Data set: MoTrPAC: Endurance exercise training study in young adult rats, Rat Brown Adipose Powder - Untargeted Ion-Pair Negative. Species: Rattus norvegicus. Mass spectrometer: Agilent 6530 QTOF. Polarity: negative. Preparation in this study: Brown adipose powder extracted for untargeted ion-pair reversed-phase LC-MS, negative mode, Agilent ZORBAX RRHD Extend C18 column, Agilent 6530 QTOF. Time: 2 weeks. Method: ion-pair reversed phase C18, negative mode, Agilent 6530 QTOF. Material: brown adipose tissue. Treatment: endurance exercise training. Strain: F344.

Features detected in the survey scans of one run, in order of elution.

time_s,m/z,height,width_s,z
363,426.023,2.1e3,16,-
364,456.011,8.7e3,11,1
365,611.145,3.3e3,19,1
365,270.797,2.1e3,13,-
366,401.946,7.6e3,12,1
366,459.011,2.1e3,12,-
367,399.948,1.0e4,14,-
368,99.926,3.2e3,15,-
370,403.944,2.2e3,11,1
370,472.006,2.1e3,11,1
371,155.866,2.9e3,15,-
372,70.947,8.6e3,18,-
372,153.869,4.0e3,17,-
373,400.949,3.5e3,13,-
373,438.941,2.5e3,13,1
373,485.100,2.3e3,6,-
374,72.944,7.3e3,16,-
374,476.958,5.1e3,5,-
374,436.943,4.1e3,13,-
374,574.935,2.3e3,7,-
374,498.940,2.0e3,9,-
375,378.981,6.1e3,8,-
375,758.970,4.5e3,7,1
375,736.986,3.0e3,7,-
375,856.948,2.4e3,7,-
375,774.935,2.2e3,8,-
376,779.082,1.0e4,5,1
376,899.039,3.2e3,4,1
376,525.073,2.9e3,5,-
376,915.005,2.7e3,6,1
376,1018.999,2.4e3,7,-
377,1061.093,1.0e4,5,1
377,356.999,1.0e4,7,1
377,1083.073,5.0e3,6,1
377,823.046,3.9e3,6,-
377,654.976,3.9e3,6,-
377,598.993,2.7e3,6,-
377,936.988,2.5e3,6,1
377,1077.057,2.1e3,4,-
377,1181.050,2.1e3,6,1
378,96.970,6.1e3,6,-
378,921.023,5.5e3,7,1
378,660.992,4.5e3,8,1
378,817.031,3.6e3,6,1
378,316.981,3.4e3,7,-
378,59.015,2.5e3,6,-
378,341.025,2.4e3,5,-
378,374.991,2.1e3,7,-
378,557.003,2.0e3,7,-
379,217.003,3.9e3,5,-
379,439.096,2.7e3,5,-
380,247.013,3.1e3,3,-
380,359.027,2.4e3,3,-
385,406.318,3.4e3,10,1
386,313.052,6.1e3,6,-
386,128.035,4.7e3,8,-
386,477.033,2.9e3,12,1
386,425.066,2.5e3,5,-
386,325.008,2.1e3,9,-
387,419.049,1.0e4,7,1
387,531.062,2.6e3,8,-
387,589.047,2.0e3,8,-
388,277.024,6.7e3,8,-
388,389.038,6.0e3,6,-
388,483.048,4.9e3,7,-
388,346.990,4.4e3,6,-
388,437.021,3.2e3,6,-
388,395.055,2.3e3,5,-
388,240.050,2.3e3,6,-
388,501.051,2.2e3,6,-
389,359.027,8.1e3,7,-
389,247.014,7.4e3,10,-
389,171.028,4.8e3,10,-
389,314.980,4.3e3,8,-
389,426.995,4.3e3,6,-
389,411.020,4.1e3,9,-
389,441.029,2.9e3,8,-
389,448.978,2.5e3,4,-
389,428.995,2.2e3,10,-
389,208.983,2.0e3,8,-
390,234.976,9.4e3,18,-
390,329.017,7.1e3,8,-
390,287.052,3.4e3,5,-
390,111.020,3.4e3,5,-
390,320.997,2.2e3,8,-
391,204.966,4.7e3,10,-
391,368.972,2.8e3,9,-
391,336.963,2.8e3,9,-
391,324.087,2.5e3,5,-
391,417.035,2.4e3,8,-
392,229.012,5.4e3,6,-
392,286.969,3.7e3,9,-
392,392.966,2.5e3,16,-
392,489.041,2.5e3,9,-
392,264.903,2.4e3,11,-
392,535.011,2.1e3,14,-
392,444.961,2.1e3,8,-
392,434.941,2.0e3,7,-
393,306.951,3.5e3,10,-
393,348.972,3.1e3,7,-
393,440.955,3.0e3,12,-
393,1037.933,2.6e3,27,-
393,463.014,2.6e3,5,-
393,416.981,2.5e3,10,-
393,242.964,2.4e3,12,-
393,516.956,2.4e3,12,-
393,312.970,2.1e3,12,-
393,556.970,2.0e3,8,-
394,299.006,8.6e3,14,-
394,408.991,4.4e3,9,-
394,346.296,4.2e3,18,-
394,311.016,3.3e3,7,-
394,236.948,2.5e3,9,-
394,393.019,2.4e3,7,-
394,511.022,2.3e3,7,-
394,426.023,2.1e3,23,-
395,549.063,8.3e3,5,1
395,378.981,7.5e3,14,-
395,276.941,6.3e3,12,-
395,236.972,4.8e3,18,-
395,398.981,4.7e3,14,-
395,571.045,4.6e3,6,-
395,388.956,4.2e3,11,-
395,374.993,3.9e3,14,-
395,282.958,3.8e3,12,-
395,363.013,3.6e3,4,-
395,287.024,3.4e3,7,-
395,555.084,3.2e3,6,-
395,194.940,2.9e3,11,-
395,436.942,2.7e3,14,-
395,579.074,2.4e3,5,-
395,490.994,2.4e3,11,-
395,498.939,2.3e3,13,-
395,418.971,2.2e3,4,-
395,442.962,2.1e3,11,-
396,541.034,7.1e3,8,-
396,341.025,7.1e3,14,-
396,316.980,6.1e3,16,-
396,200.955,4.0e3,10,-
396,400.972,3.4e3,12,-
396,482.973,2.7e3,8,-
396,611.144,2.7e3,25,-
396,563.014,2.5e3,8,-
396,377.055,2.5e3,5,-
396,475.022,2.2e3,6,-
396,412.952,2.2e3,11,-
396,520.999,2.2e3,8,-
396,190.974,2.1e3,9,-
397,358.948,1.0e4,12,1
397,547.054,5.8e3,6,-
397,281.005,5.5e3,7,-
397,385.001,4.3e3,7,-
397,283.068,4.3e3,7,-
397,364.968,4.1e3,8,-
397,476.959,3.2e3,13,-
397,445.011,3.0e3,13,-
397,196.895,2.9e3,9,-
397,660.995,2.7e3,8,-
397,434.950,2.5e3,8,-
397,115.921,2.4e3,18,-
397,667.014,2.1e3,7,-
397,545.045,2.1e3,4,-
398,361.072,1.1e4,7,1
398,381.010,7.3e3,13,1
398,260.026,4.1e3,9,-
398,99.926,3.4e3,13,-
398,263.037,3.2e3,6,-
398,543.094,2.9e3,6,-
398,543.046,2.9e3,8,-
398,501.060,2.9e3,5,-
398,391.080,2.8e3,6,-
398,444.076,2.8e3,4,-
398,319.040,2.7e3,7,-
398,94.925,2.5e3,6,-
398,605.049,2.5e3,6,-
398,368.153,2.5e3,12,-
398,583.058,2.1e3,4,-
398,405.041,2.0e3,5,-
398,780.954,2.0e3,7,-
399,141.017,7.8e3,15,-
399,271.037,7.2e3,5,-
399,323.041,5.9e3,6,-
399,429.154,5.7e3,5,-
399,509.085,5.2e3,6,-
399,431.149,4.8e3,4,-
399,92.929,4.2e3,7,-
399,438.998,4.1e3,9,-
399,132.924,4.0e3,13,-
399,505.140,4.0e3,5,-
399,261.040,3.9e3,5,-
399,407.172,3.9e3,4,-
399,445.069,3.7e3,5,-
399,315.096,3.6e3,5,-
399,301.055,3.5e3,8,-
399,515.104,3.5e3,5,-
399,146.983,3.1e3,13,-
399,461.048,2.8e3,10,-
399,587.143,2.8e3,4,-
399,449.092,2.7e3,6,-
399,348.980,2.7e3,5,-
399,117.929,2.7e3,11,-
399,409.167,2.7e3,5,-
399,480.986,2.6e3,15,-
399,383.051,2.5e3,4,-
399,456.995,2.5e3,14,-
399,307.069,2.4e3,4,-
399,473.084,2.3e3,4,-
399,346.054,2.0e3,4,-
400,59.015,8.6e3,16,-
400,367.088,4.7e3,6,-
400,438.992,4.4e3,11,-
400,379.044,3.7e3,7,-
400,498.990,3.5e3,11,-
400,505.004,3.5e3,7,-
400,399.025,3.5e3,9,-
400,305.024,3.2e3,13,-
400,421.010,3.2e3,7,-
400,387.024,3.0e3,5,-
400,100.934,3.0e3,6,-
400,225.065,2.8e3,6,-
400,427.027,2.6e3,5,-
400,191.020,2.5e3,24,-
401,459.033,2.8e3,4,-
401,324.088,2.1e3,5,-
402,421.069,9.5e3,3,-
402,432.984,6.5e3,3,-
402,290.966,5.8e3,10,-
402,335.013,5.1e3,8,-
402,283.021,4.4e3,4,-
402,550.996,3.9e3,4,-
402,514.984,3.6e3,4,-
402,477.016,3.1e3,8,-
402,310.925,2.3e3,10,-
403,453.019,1.1e4,5,-
403,274.992,7.2e3,10,-
403,752.995,5.4e3,8,-
403,647.015,4.3e3,4,-
403,850.971,4.1e3,8,-
403,1013.022,3.6e3,6,-
403,294.936,3.0e3,6,-
403,408.968,2.9e3,8,-
403,641.003,2.5e3,5,-
403,1028.988,2.4e3,4,-
403,713.046,2.4e3,5,-
403,366.955,2.1e3,7,-
403,560.949,2.1e3,8,-
403,841.008,2.1e3,5,-
403,403.039,2.0e3,5,-
404,268.978,9.4e3,10,-
404,819.028,6.9e3,6,1
404,656.973,6.1e3,9,-
404,1022.984,5.0e3,8,-
404,1185.036,4.9e3,5,1
404,650.960,4.0e3,8,-
404,1038.950,3.5e3,8,-
404,1134.969,3.1e3,7,-
404,496.915,2.6e3,7,-
404,447.005,2.3e3,8,-
404,363.032,2.1e3,8,-
405,991.041,9.5e3,6,1
405,828.990,7.7e3,8,1
405,574.965,6.2e3,8,-
405,1016.968,6.2e3,6,1
405,288.943,5.0e3,7,-
405,1179.020,4.8e3,5,1
405,1194.997,4.5e3,8,1
405,592.936,3.6e3,8,-
405,985.026,3.3e3,4,-
405,468.901,3.3e3,8,-
405,1007.008,3.2e3,6,1
405,458.962,3.1e3,8,-
405,1106.975,2.4e3,5,-
405,534.187,2.3e3,7,-
405,298.886,2.3e3,7,-
405,1163.054,2.2e3,5,-
405,1104.997,2.1e3,9,-
406,1112.987,9.2e3,8,1
406,286.948,9.0e3,7,-
406,328.996,8.9e3,9,-
406,925.007,8.8e3,8,1
406,1108.977,8.6e3,5,1
406,742.968,8.5e3,5,1
406,914.981,7.3e3,5,1
406,822.972,5.4e3,6,-
406,400.937,5.3e3,6,-
406,250.974,5.0e3,6,-
406,936.964,4.6e3,6,1
406,341.006,4.6e3,6,-
406,470.902,4.4e3,6,-
406,764.950,4.2e3,7,-
406,1188.981,3.9e3,6,-
406,1130.958,3.9e3,6,1
406,1001.003,3.6e3,6,-
406,1083.989,3.5e3,4,-
406,420.922,3.5e3,8,-
406,467.902,3.3e3,6,-
406,517.039,3.2e3,5,-
406,666.058,3.1e3,5,-
406,838.073,3.0e3,4,-
406,178.885,2.9e3,9,-
406,1034.942,2.6e3,7,-
406,642.916,2.5e3,4,-
406,1051.948,2.4e3,26,1
406,840.946,2.3e3,7,-
406,469.903,2.3e3,4,-
406,1105.979,2.1e3,4,-
406,668.932,2.1e3,7,-
406,1101.996,2.1e3,4,-
407,746.978,9.1e3,8,1
407,1119.001,3.3e3,7,-
407,570.281,2.5e3,7,-
407,472.904,2.3e3,5,-
407,636.934,2.1e3,5,-
407,226.926,2.0e3,7,-
408,940.973,5.5e3,8,-
408,504.987,3.0e3,5,-
408,768.959,2.9e3,7,-
408,560.000,2.6e3,9,-
408,553.987,2.3e3,7,-
409,502.988,7.5e3,5,-
409,506.998,6.6e3,4,-
409,524.970,4.2e3,4,-
409,580.981,3.0e3,10,-
409,679.011,2.9e3,4,-
409,946.989,2.7e3,7,-
410,373.024,9.8e3,4,-
410,395.005,7.4e3,4,-
410,435.022,5.6e3,4,-
410,445.050,4.8e3,4,-
410,611.044,4.3e3,8,-
410,218.982,4.1e3,3,-
410,513.015,3.6e3,5,-
410,401.023,3.4e3,4,-
410,313.004,3.1e3,4,-
410,185.044,2.8e3,4,-
410,319.018,2.1e3,4,-
412,481.017,3.5e3,7,-
413,254.038,6.3e3,4,-
413,994.978,5.5e3,8,1
413,1130.022,4.5e3,4,-
413,1153.012,4.2e3,4,1
413,1169.970,3.9e3,4,-
413,866.943,3.4e3,10,-
413,904.988,3.4e3,4,-
413,1114.059,3.4e3,4,1
413,115.903,3.2e3,4,-
413,1171.096,3.1e3,4,-
413,1171.974,2.9e3,4,-
413,1159.607,2.7e3,4,-
413,346.003,2.4e3,4,-
413,260.048,2.4e3,4,-
414,979.861,1.1e4,4,-
414,976.008,1.0e4,4,1
414,997.986,9.2e3,4,1
414,288.021,8.4e3,4,-
414,942.074,7.5e3,4,1
414,143.024,6.7e3,4,-
414,132.902,4.7e3,4,-
414,1138.037,4.3e3,4,-
414,409.919,4.3e3,4,-
414,159.982,4.0e3,4,-
414,228.063,3.9e3,4,-
414,738.926,3.5e3,4,-
414,999.762,2.8e3,4,-
414,210.056,2.5e3,4,-
414,740.922,2.2e3,4,-
414,1182.084,2.2e3,4,2
414,654.012,2.1e3,4,-
414,497.164,2.1e3,4,-
414,1103.575,2.0e3,4,-
415,485.970,9.4e3,7,-
415,748.965,7.4e3,4,-
415,936.049,6.4e3,4,-
415,1077.980,5.0e3,4,-
415,1060.011,3.9e3,6,-
415,987.034,3.6e3,8,1
415,734.943,3.1e3,4,-
415,692.947,3.0e3,4,-
415,426.967,2.8e3,12,-
415,755.982,2.7e3,4,-
415,197.025,2.6e3,4,-
415,674.982,2.5e3,4,-
415,431.894,2.4e3,4,-
415,1003.996,2.3e3,4,-
415,324.035,2.2e3,4,-
419,423.027,1.0e4,12,-
419,446.096,2.9e3,4,-
420,96.970,5.8e3,20,-
420,78.960,5.1e3,13,-
420,110.986,4.0e3,6,-
420,372.961,3.4e3,9,-
420,304.983,2.3e3,5,-
421,61.989,9.8e3,13,-
421,346.297,4.8e3,22,-
421,290.961,4.3e3,8,-
421,274.992,3.6e3,11,-
421,296.972,3.1e3,8,-
421,368.152,2.9e3,6,-
421,301.973,2.7e3,12,-
422,350.978,6.7e3,11,-
